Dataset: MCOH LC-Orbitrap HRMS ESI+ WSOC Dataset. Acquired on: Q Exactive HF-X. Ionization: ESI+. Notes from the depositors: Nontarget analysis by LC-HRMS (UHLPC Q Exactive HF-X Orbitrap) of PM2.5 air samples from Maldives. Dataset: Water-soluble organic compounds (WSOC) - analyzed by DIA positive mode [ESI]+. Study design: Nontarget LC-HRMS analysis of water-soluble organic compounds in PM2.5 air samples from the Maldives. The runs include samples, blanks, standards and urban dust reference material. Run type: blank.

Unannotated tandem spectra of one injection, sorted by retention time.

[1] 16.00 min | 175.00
105.0710 100
91.0593 97
138.9925 71
65.0386 66
119.0854 56
79.0589 54
62.9291 53
115.0541 51
55.0545 51
95.0897 50
135.1166 50
93.0740 49
95.0533 49
107.0866 49

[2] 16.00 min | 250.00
219.1741 100
113.0344 84
244.0924 83
91.0593 83
69.9923 63
200.0663 55
57.0701 49
95.0897 49
109.1011 47
161.0959 42
81.0771 42
182.0558 40
67.0543 38
65.0386 38

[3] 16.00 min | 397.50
59.0605 100
119.0854 72
91.0593 18
318.2996 10
362.3258 8
120.0887 7
79.0589 6
67.0543 5
55.0545 5
105.0709 4
119.0491 4
117.0697 4
89.0656 4
81.0771 4

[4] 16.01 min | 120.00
91.0593 100
58.0653 88
59.0493 82
59.0731 69
105.0710 60
118.0861 54
79.0589 50
67.0543 46
60.0445 45
98.9874 43
55.0545 43
100.0789 41
95.0533 33
65.0386 32

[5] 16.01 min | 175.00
138.9925 100
105.0709 88
91.0593 83
65.0386 53
62.9291 51
119.0854 48
135.1166 45
140.9907 44
79.0589 44
55.0545 43
93.0740 43
95.0533 41
107.0866 41
161.0958 40

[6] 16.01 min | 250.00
219.1740 100
113.0343 97
91.0593 96
244.0924 87
69.9923 76
200.0662 62
161.0958 61
57.0701 60
109.1010 58
95.0897 54
221.1169 53
182.0558 49
67.0542 47
81.0771 47

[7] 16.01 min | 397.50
59.0605 100
119.0854 64
91.0593 18
318.2996 14
362.3257 8
119.0490 7
120.0887 7
79.0589 6
67.0542 6
55.0545 6
81.0771 6
105.0709 5
89.0656 5
128.9533 4

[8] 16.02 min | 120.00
58.0653 100
91.0593 99
59.0493 91
59.0731 73
118.0861 65
79.0589 54
67.0543 54
60.0445 51
105.0710 50
55.0545 47
98.9874 46
100.0790 40
65.0386 36
95.0533 33

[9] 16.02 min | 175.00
91.0593 100
138.9925 98
105.0710 93
62.9291 86
65.0386 63
119.0854 58
55.0545 53
135.1166 52
93.0740 51
161.0958 49
67.0543 49
95.0897 48
107.0866 48
79.0589 48

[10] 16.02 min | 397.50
59.0605 100
119.0854 49
91.0593 17
318.2997 16
119.0491 11
362.3258 7
220.1329 7
81.0772 6
67.0543 6
79.0589 6
55.0545 6
89.0657 5
133.0857 5
105.0710 5

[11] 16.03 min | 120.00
58.0653 100
91.0593 96
59.0731 73
59.0493 72
118.0861 62
67.0543 50
100.0790 49
98.9874 48
60.0445 45
79.0589 45
55.0545 43
105.0710 38
65.0387 37
95.0533 28

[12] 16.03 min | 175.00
91.0593 100
105.0710 87
65.0386 67
119.0854 65
138.9926 55
67.0543 54
55.0545 54
115.0541 52
81.0771 49
93.0740 48
95.0533 47
79.0589 47
107.0866 46
95.0897 46
